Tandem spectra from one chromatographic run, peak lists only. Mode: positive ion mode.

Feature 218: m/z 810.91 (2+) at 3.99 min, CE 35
<peak_mz>736.58 679.78 680.49 788.10 1164.52 1165.56 1065.52 1221.59 722.37 665.84 723.03 793.16 737.45 666.44 1222.64 727.74 994.42 1066.53</peak_mz>
<RelativeIntensity>100 30 26 16 16 10 8 8 8 8 8 8 7 7 5 5 4 4</RelativeIntensity>

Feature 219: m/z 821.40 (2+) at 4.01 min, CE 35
<peak_mz>812.71 804.48 668.48 682.25 1169.50 1226.50 1246.55 1133.48 733.54 738.76 799.00 648.40 1227.53 739.49 724.74 682.93 478.20 1247.60</peak_mz>
<RelativeIntensity>100 90 78 66 51 49 47 40 33 32 31 29 28 27 25 24 23 23</RelativeIntensity>

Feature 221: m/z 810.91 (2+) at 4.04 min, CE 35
<peak_mz>736.37 680.07 737.02 788.12 1164.55 666.10 722.64 1165.58 1065.48 793.19 1221.54 727.69 680.95 801.75 1066.51 1222.55 994.44 789.06</peak_mz>
<RelativeIntensity>100 83 74 27 26 25 24 16 14 11 11 8 7 6 6 6 6 3</RelativeIntensity>

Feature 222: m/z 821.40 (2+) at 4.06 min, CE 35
<peak_mz>812.72 804.52 682.94 1226.53 739.00 682.29 668.30 1169.45 1246.60 668.94 813.53 1133.53 1170.51 799.17 677.04 691.04 733.53 1247.60</peak_mz>
<RelativeIntensity>100 67 48 45 44 44 41 38 38 37 35 31 28 27 26 26 25 24</RelativeIntensity>

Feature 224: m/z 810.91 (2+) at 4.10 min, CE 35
<peak_mz>736.59 679.82 680.48 1164.56 788.12 666.00 737.47 722.44 1165.60 1221.52 1065.46 723.08 793.46 728.04 994.50 1222.57 801.60 1066.50</peak_mz>
<RelativeIntensity>100 34 32 19 18 12 11 10 10 8 7 7 7 6 5 4 4 4</RelativeIntensity>

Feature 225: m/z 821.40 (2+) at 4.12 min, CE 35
<peak_mz>812.68 682.49 804.18 1226.49 668.24 739.05 1246.64 668.96 733.67 1169.48 1133.48 676.93 799.04 805.03 1227.52 690.86 648.38 701.88</peak_mz>
<RelativeIntensity>100 66 54 53 49 45 44 39 36 35 33 27 25 25 24 22 20 19</RelativeIntensity>

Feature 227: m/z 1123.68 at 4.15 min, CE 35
<peak_mz>1065.63 1105.66 994.57 1066.71 1037.65 1095.65</peak_mz>
<RelativeIntensity>100 24 8 4 4 3</RelativeIntensity>

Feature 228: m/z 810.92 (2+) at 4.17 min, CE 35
<peak_mz>736.58 680.07 788.10 1164.52 666.11 1165.53 1221.54 722.38 723.04 737.46 1065.47 793.41 681.03 1222.59 728.01 1066.48 794.06 994.41</peak_mz>
<RelativeIntensity>100 54 20 16 14 10 8 8 8 7 7 5 4 4 4 4 4 4</RelativeIntensity>

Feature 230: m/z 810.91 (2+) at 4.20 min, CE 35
<peak_mz>736.57 680.07 788.09 1164.52 737.47 722.40 793.20 665.92 723.03 1165.55 1065.49 666.53 1221.60 994.41 680.95 727.78 1066.52 1222.59</peak_mz>
<RelativeIntensity>100 52 17 17 9 9 9 8 8 8 8 8 7 5 4 4 4 4</RelativeIntensity>

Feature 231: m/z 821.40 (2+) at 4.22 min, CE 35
<peak_mz>813.06 682.25 668.48 804.23 739.01 1226.52 1246.60 812.38 799.10 1169.51 1227.60 682.93 1133.50 725.12 1170.47 648.39 676.83 1247.68</peak_mz>
<RelativeIntensity>100 93 86 78 73 72 55 48 47 44 39 39 39 32 32 31 30 30</RelativeIntensity>

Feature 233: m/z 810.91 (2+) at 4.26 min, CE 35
<peak_mz>736.37 737.01 679.85 680.51 1164.55 788.09 722.66 666.03 1065.46 1165.58 1221.52 793.58 727.74 1222.59 994.43 1066.47 801.74 792.78</peak_mz>
<RelativeIntensity>100 77 55 38 30 28 23 22 13 13 12 11 7 7 6 6 5 5</RelativeIntensity>

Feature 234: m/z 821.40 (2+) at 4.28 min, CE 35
<peak_mz>812.69 682.62 668.48 813.48 1246.56 804.23 739.00 1169.52 1226.55 1133.58 733.74 691.07 725.14 677.04 1227.50 478.25 702.10 799.05</peak_mz>
<RelativeIntensity>100 76 57 49 46 45 42 42 38 36 34 32 31 29 26 23 22 20</RelativeIntensity>

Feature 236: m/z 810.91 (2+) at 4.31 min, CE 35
<peak_mz>736.59 680.47 679.83 1164.56 788.13 722.61 665.83 737.45 793.22 1221.56 1165.62 666.52 1065.46 727.59 1222.60 994.45 1066.48 801.79</peak_mz>
<RelativeIntensity>100 29 27 19 16 13 10 10 9 8 8 6 6 5 5 4 4 3</RelativeIntensity>

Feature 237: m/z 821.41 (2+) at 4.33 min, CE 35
<peak_mz>812.70 682.46 804.25 668.59 739.06 1226.47 1246.64 1169.49 725.07 799.11 733.54 1133.50 677.14 478.34 691.01 1227.50 702.01 1170.55</peak_mz>
<RelativeIntensity>100 80 71 58 46 45 41 40 31 31 30 30 26 25 22 21 21 20</RelativeIntensity>

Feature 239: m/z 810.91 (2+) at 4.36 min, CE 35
<peak_mz>736.37 737.03 679.81 680.45 788.13 1164.52 666.04 1165.51 1065.48 722.39 1221.51 793.24 723.01 728.10 1222.54 801.60 794.00 994.50</peak_mz>
<RelativeIntensity>100 68 42 40 30 24 21 15 12 11 11 10 9 7 6 5 5 5</RelativeIntensity>

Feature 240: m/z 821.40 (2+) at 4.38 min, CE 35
<peak_mz>812.71 804.22 682.29 668.50 1226.54 1169.48 1246.60 1133.56 724.98 733.45 478.27 738.72 682.99 1247.75 1227.56 676.73 702.23 690.87</peak_mz>
<RelativeIntensity>100 84 76 65 62 48 46 37 33 30 27 25 25 24 23 22 22 20</RelativeIntensity>

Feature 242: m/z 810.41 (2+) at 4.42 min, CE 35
<peak_mz>736.38 737.02 679.87 680.53 788.09 1164.53 722.71 666.15 1165.57 1065.47 1221.57 793.21 727.63 801.68 794.06 1222.64 994.50 1066.58</peak_mz>
<RelativeIntensity>100 87 56 39 30 30 24 22 16 13 11 11 8 7 7 6 6 6</RelativeIntensity>

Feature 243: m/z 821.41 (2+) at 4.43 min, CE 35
<peak_mz>813.06 682.57 668.57 739.09 1226.52 812.40 1246.58 804.25 1169.47 799.11 733.66 805.11 1133.56 1227.56 478.31 1170.50 724.92 677.17</peak_mz>
<RelativeIntensity>100 96 75 68 46 46 42 42 37 34 33 32 28 27 26 26 25 24</RelativeIntensity>

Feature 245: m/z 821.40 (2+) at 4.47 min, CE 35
<peak_mz>812.70 682.35 804.56 1226.55 1246.68 1133.54 668.31 1169.44 725.00 668.98 682.97 739.47 1227.65 738.78 733.69 1170.49 659.48 1247.67</peak_mz>
<RelativeIntensity>100 70 66 64 58 53 49 42 40 31 30 28 27 26 25 22 21 21</RelativeIntensity>

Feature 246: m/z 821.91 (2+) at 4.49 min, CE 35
<peak_mz>812.69 682.53 668.58 1226.50 739.03 804.16 804.90 1169.46 1246.65 813.54 1133.52 734.25 690.98 725.10 648.40 1227.52 1170.49 478.27</peak_mz>
<RelativeIntensity>100 73 51 42 39 36 32 32 31 30 27 26 23 22 21 21 21 18</RelativeIntensity>

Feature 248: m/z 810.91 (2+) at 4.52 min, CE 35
<peak_mz>736.62 679.79 680.47 1164.53 666.04 722.60 787.92 788.52 1165.55 737.45 793.57 1065.45 1221.54 728.05 1066.53 1222.60 801.67 792.89</peak_mz>
<RelativeIntensity>100 31 27 17 13 13 11 9 9 9 7 7 7 5 4 4 4 3</RelativeIntensity>

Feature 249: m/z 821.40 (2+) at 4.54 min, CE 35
<peak_mz>812.70 682.50 668.56 804.26 1226.53 1133.55 1169.53 799.13 738.85 1246.60 1227.49 733.64 690.99 478.27 676.93 1170.62 701.96 396.18</peak_mz>
<RelativeIntensity>100 96 59 55 50 43 41 40 40 37 32 32 28 25 23 20 20 20</RelativeIntensity>

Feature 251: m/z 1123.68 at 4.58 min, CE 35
<peak_mz>1065.63 1105.66 994.57 1037.64 1066.68 1095.63</peak_mz>
<RelativeIntensity>100 24 7 4 4 3</RelativeIntensity>

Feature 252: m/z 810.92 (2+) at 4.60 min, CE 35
<peak_mz>736.59 680.03 1164.51 666.06 722.61 787.88 1165.54 788.56 737.46 1065.50 1221.51 793.24 727.73 680.90 1222.56 994.48 1066.51 801.62</peak_mz>
<RelativeIntensity>100 52 18 16 14 12 11 9 8 8 7 7 5 5 4 4 4 4</RelativeIntensity>

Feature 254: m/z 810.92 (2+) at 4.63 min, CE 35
<peak_mz>736.59 679.80 680.47 788.09 1164.51 1165.50 665.83 723.05 737.44 793.62 1065.46 722.41 666.45 1221.53 1222.58 727.72 994.43 1066.52</peak_mz>
<RelativeIntensity>100 28 28 19 16 10 9 8 8 7 7 7 7 6 5 4 4 3</RelativeIntensity>

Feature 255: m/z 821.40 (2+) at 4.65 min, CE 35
<peak_mz>812.73 682.52 668.57 739.05 804.27 1246.63 813.57 1226.45 1169.48 805.01 799.22 1133.56 676.95 733.61 691.04 1170.54 478.28 725.13</peak_mz>
<RelativeIntensity>100 74 60 53 45 41 38 38 38 35 31 29 27 26 25 24 24 22</RelativeIntensity>

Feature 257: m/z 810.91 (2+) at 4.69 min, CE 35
<peak_mz>736.59 679.84 680.56 1164.51 722.60 666.05 787.89 737.45 1165.60 788.54 793.19 1065.50 1221.59 727.73 994.43 1222.60 794.07 1066.50</peak_mz>
<RelativeIntensity>100 33 23 18 14 13 10 10 10 10 9 8 8 4 4 4 4 3</RelativeIntensity>

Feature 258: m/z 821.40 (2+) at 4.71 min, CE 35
<peak_mz>812.70 682.25 804.25 668.25 1226.59 1169.51 1246.61 1133.52 738.81 733.64 725.16 799.13 668.94 683.04 478.39 677.04 1247.64 648.32</peak_mz>
<RelativeIntensity>100 75 70 62 58 44 42 42 40 34 34 28 28 26 26 25 24 24</RelativeIntensity>

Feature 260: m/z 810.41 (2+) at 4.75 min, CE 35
<peak_mz>736.40 737.01 679.81 680.44 788.11 1164.50 722.62 1165.56 665.85 1221.57 793.54 1065.51 666.57 727.81 1222.53 994.44 792.91 1066.50</peak_mz>
<RelativeIntensity>100 66 50 40 30 23 20 15 14 12 10 10 10 10 8 6 6 5</RelativeIntensity>

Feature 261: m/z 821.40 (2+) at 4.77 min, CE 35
<peak_mz>812.70 682.50 804.22 739.03 1226.49 1246.60 1133.60 668.30 733.59 1169.49 799.18 677.26 1227.53 690.79 1247.67 702.22 1170.56 668.92</peak_mz>
<RelativeIntensity>100 88 52 48 42 41 36 34 34 34 33 25 24 23 22 21 19 18</RelativeIntensity>

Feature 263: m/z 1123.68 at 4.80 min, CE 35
<peak_mz>1065.59 1105.64 994.59 1037.70 1095.71 1066.69</peak_mz>
<RelativeIntensity>100 24 7 4 3 3</RelativeIntensity>

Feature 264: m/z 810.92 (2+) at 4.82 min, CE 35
<peak_mz>736.57 680.03 788.11 1164.51 666.12 722.65 737.42 1165.60 1221.56 1065.44 680.94 793.17 727.94 1222.56 1066.48 994.46 456.29 723.41</peak_mz>
<RelativeIntensity>100 55 18 17 17 15 14 12 9 9 7 6 6 6 5 4 3 3</RelativeIntensity>

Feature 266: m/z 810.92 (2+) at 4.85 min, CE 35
<peak_mz>736.67 680.03 1164.51 666.04 722.60 787.89 788.54 1165.49 793.19 1065.45 1221.54 680.96 1222.57 727.69 1066.46 994.50 801.70</peak_mz>
<RelativeIntensity>100 50 16 12 12 10 9 8 7 7 7 6 4 4 4 3 3</RelativeIntensity>

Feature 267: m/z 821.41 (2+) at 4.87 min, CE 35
<peak_mz>812.73 682.44 804.16 733.65 738.94 1226.57 1246.60 1169.52 1133.49 668.29 668.95 799.11 691.23 1170.67 673.62 804.93 478.22 1227.56</peak_mz>
<RelativeIntensity>100 72 68 47 47 43 41 39 37 30 28 27 25 24 22 21 20 20</RelativeIntensity>

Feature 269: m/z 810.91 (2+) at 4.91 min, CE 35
<peak_mz>736.59 680.06 788.12 1164.50 722.69 1165.51 1065.43 737.45 793.64 665.85 1221.58 666.50 680.95 801.72 994.47 1222.54 727.67 1066.51</peak_mz>
<RelativeIntensity>100 52 20 19 15 11 8 8 8 7 7 6 6 5 4 4 4 4</RelativeIntensity>

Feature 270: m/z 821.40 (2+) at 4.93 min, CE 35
<peak_mz>682.46 813.03 668.50 804.22 739.07 1246.59 1133.49 812.42 1226.49 1169.59 799.18 733.75 725.07 690.82 648.23 478.25 1227.48 396.26</peak_mz>
<RelativeIntensity>100 74 68 62 62 60 55 49 49 48 41 39 31 30 26 24 21 21</RelativeIntensity>

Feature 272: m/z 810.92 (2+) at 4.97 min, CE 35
<peak_mz>736.60 679.83 680.47 788.12 1164.52 722.62 1165.51 737.45 793.19 666.53 665.89 1065.46 1221.53 727.78 994.50 1066.46 801.66 1222.58</peak_mz>
<RelativeIntensity>100 31 28 18 17 12 8 8 8 8 7 7 6 5 4 4 4 4</RelativeIntensity>

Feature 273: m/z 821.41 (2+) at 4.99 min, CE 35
<peak_mz>812.71 682.46 668.55 804.60 1226.46 1246.58 738.83 1169.55 676.96 803.87 1133.55 733.59 799.49 1227.47 725.15 1247.60 478.29 1170.52</peak_mz>
<RelativeIntensity>100 72 66 62 53 46 37 34 33 32 31 29 28 26 26 24 23 19</RelativeIntensity>

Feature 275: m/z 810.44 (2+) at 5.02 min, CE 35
<peak_mz>736.56 680.00 1164.52 788.05 666.04 722.53 1221.57 1165.55 793.16 1065.46 727.72 1222.60 735.87 994.51 1066.51</peak_mz>
<RelativeIntensity>100 55 23 19 15 14 10 9 9 8 7 5 4 4 3</RelativeIntensity>

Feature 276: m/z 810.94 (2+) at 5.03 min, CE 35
<peak_mz>736.59 679.84 680.52 788.09 1164.50 665.94 722.63 737.46 1165.55 1221.55 793.17 1065.48 696.84 994.41 801.82 1222.61 1066.61 727.66</peak_mz>
<RelativeIntensity>100 32 24 18 16 12 12 9 9 8 8 6 5 5 4 4 4 4</RelativeIntensity>

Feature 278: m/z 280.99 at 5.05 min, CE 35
<peak_mz>239.83 257.71</peak_mz>
<RelativeIntensity>100 5</RelativeIntensity>

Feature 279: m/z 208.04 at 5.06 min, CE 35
<peak_mz>167.03 185.03 190.14 166.35 180.08 163.98 162.05 165.18 151.03</peak_mz>
<RelativeIntensity>100 17 11 7 5 5 5 4 3</RelativeIntensity>

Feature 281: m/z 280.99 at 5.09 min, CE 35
<peak_mz>239.89 257.76</peak_mz>
<RelativeIntensity>100 5</RelativeIntensity>

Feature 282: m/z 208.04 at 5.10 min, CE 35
<peak_mz>167.06 185.09 190.10 166.16 149.05 150.98 164.12 165.10 162.04 152.18 180.10</peak_mz>
<RelativeIntensity>100 23 15 8 6 5 4 4 4 3 3</RelativeIntensity>

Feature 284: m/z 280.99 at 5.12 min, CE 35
<peak_mz>239.85 257.72</peak_mz>
<RelativeIntensity>100 7</RelativeIntensity>

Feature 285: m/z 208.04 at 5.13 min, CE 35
<peak_mz>167.03 185.04 190.13 152.08 163.96 166.03 180.16 151.10 178.00 162.06 186.99</peak_mz>
<RelativeIntensity>100 28 20 10 7 7 6 6 4 4 3</RelativeIntensity>

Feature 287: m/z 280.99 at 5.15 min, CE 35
<peak_mz>239.93 257.75 239.33</peak_mz>
<RelativeIntensity>100 7 7</RelativeIntensity>

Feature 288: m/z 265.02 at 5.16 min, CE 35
<peak_mz>223.96 241.78</peak_mz>
<RelativeIntensity>100 19</RelativeIntensity>

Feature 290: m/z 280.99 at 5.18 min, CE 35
<peak_mz>239.82 268.70 257.26 257.92 183.04</peak_mz>
<RelativeIntensity>100 5 5 4 3</RelativeIntensity>

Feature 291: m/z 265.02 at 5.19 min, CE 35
<peak_mz>223.93 241.76</peak_mz>
<RelativeIntensity>100 20</RelativeIntensity>

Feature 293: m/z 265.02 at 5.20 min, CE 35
<peak_mz>223.93 241.95</peak_mz>
<RelativeIntensity>100 17</RelativeIntensity>

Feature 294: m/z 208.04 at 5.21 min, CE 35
<peak_mz>167.05 186.92 185.02 190.04 180.07 196.63 164.08 193.28 110.10 162.02 195.70 166.02 149.15 84.92 164.88 193.98 152.09 180.95</peak_mz>
<RelativeIntensity>100 26 25 15 8 8 7 7 6 6 5 5 4 4 4 4 4 3</RelativeIntensity>

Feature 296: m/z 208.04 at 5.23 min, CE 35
<peak_mz>167.10 184.97 196.21 190.06 187.28 164.11 162.09 180.13 188.04 167.85 165.96 200.17 84.97 148.99</peak_mz>
<RelativeIntensity>100 27 18 17 15 7 7 7 5 5 4 3 3 3</RelativeIntensity>

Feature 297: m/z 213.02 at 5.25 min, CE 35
<peak_mz>167.06 148.99 195.01 183.07 85.04 192.16 201.13 172.02 184.96 155.13 171.08 169.13 169.98 212.94 191.17 185.92 190.02 153.20</peak_mz>
<RelativeIntensity>100 91 83 35 28 21 21 18 18 14 13 12 8 5 4 4 4 4</RelativeIntensity>

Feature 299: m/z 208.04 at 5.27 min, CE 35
<peak_mz>167.04 186.93 190.00 196.00 185.09 166.26 180.09 162.15 187.56 195.04 168.14 184.48 165.09 186.27 152.10 204.69 164.08 148.23</peak_mz>
<RelativeIntensity>100 39 32 29 21 15 9 9 8 7 7 7 5 5 5 5 5 4</RelativeIntensity>

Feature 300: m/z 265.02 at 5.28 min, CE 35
<peak_mz>223.93 241.88</peak_mz>
<RelativeIntensity>100 21</RelativeIntensity>

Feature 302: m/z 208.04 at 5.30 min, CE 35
<peak_mz>187.12 167.06 190.07 195.76 184.99 168.07 196.51 166.20 177.01 180.09 127.92 177.99 151.18 168.90 186.32 179.22 162.04 149.11</peak_mz>
<RelativeIntensity>100 91 37 34 18 18 17 16 16 12 10 10 9 8 8 7 6 6</RelativeIntensity>

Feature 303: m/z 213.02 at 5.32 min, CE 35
<peak_mz>195.06 192.24 167.07 149.09 201.56 200.79 84.98 182.99 169.22 210.11 193.06 185.14 172.11 173.16 154.16 191.08 212.88 155.05</peak_mz>
<RelativeIntensity>100 93 72 71 46 44 40 40 35 19 17 17 13 12 11 10 10 10</RelativeIntensity>

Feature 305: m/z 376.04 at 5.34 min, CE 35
<peak_mz>307.99</peak_mz>
<RelativeIntensity>100</RelativeIntensity>

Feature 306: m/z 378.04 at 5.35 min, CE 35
<peak_mz>309.98</peak_mz>
<RelativeIntensity>100</RelativeIntensity>

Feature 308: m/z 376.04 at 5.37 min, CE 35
<peak_mz>307.96</peak_mz>
<RelativeIntensity>100</RelativeIntensity>

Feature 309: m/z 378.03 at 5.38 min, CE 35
<peak_mz>310.00</peak_mz>
<RelativeIntensity>100</RelativeIntensity>

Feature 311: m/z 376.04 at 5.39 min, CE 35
<peak_mz>307.96</peak_mz>
<RelativeIntensity>100</RelativeIntensity>

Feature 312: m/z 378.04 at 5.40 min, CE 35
<peak_mz>309.97</peak_mz>
<RelativeIntensity>100</RelativeIntensity>

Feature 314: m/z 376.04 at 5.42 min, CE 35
<peak_mz>307.96</peak_mz>
<RelativeIntensity>100</RelativeIntensity>

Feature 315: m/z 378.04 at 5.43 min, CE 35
<peak_mz>309.97</peak_mz>
<RelativeIntensity>100</RelativeIntensity>

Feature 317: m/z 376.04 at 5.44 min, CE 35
<peak_mz>307.97</peak_mz>
<RelativeIntensity>100</RelativeIntensity>

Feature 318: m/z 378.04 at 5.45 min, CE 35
<peak_mz>309.98</peak_mz>
<RelativeIntensity>100</RelativeIntensity>

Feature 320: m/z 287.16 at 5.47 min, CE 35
<peak_mz>212.99 245.61 242.97 124.86 219.00 225.03 86.08 157.12 263.58 207.03 246.26 269.98</peak_mz>
<RelativeIntensity>100 27 13 10 9 7 6 5 5 4 4 4</RelativeIntensity>

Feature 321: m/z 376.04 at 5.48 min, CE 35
<peak_mz>307.98</peak_mz>
<RelativeIntensity>100</RelativeIntensity>

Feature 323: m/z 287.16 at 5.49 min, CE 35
<peak_mz>212.83 245.96 269.14 86.22 156.88</peak_mz>
<RelativeIntensity>100 6 5 4 3</RelativeIntensity>

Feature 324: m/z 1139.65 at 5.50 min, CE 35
<peak_mz>1081.58 1121.59 1010.53 1111.62 1053.61</peak_mz>
<RelativeIntensity>100 40 4 3 3</RelativeIntensity>

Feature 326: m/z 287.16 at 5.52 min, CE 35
<peak_mz>212.82 185.19 186.11 243.05 244.95 241.09 187.12 168.15 228.95 218.79 197.54 214.92 161.18 175.96</peak_mz>
<RelativeIntensity>100 23 12 10 10 8 8 7 7 7 6 5 5 4</RelativeIntensity>

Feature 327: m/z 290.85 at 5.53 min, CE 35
<peak_mz>206.84</peak_mz>
<RelativeIntensity>100</RelativeIntensity>

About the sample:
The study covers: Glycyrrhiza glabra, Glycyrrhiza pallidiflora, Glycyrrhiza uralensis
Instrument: LTQ-FT (Thermo Fisher Scientific)
Sample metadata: tissue: leaf; isolate: KDRI2022_SE34_GP0001; organism: Glycyrrhiza pallidiflora
Title: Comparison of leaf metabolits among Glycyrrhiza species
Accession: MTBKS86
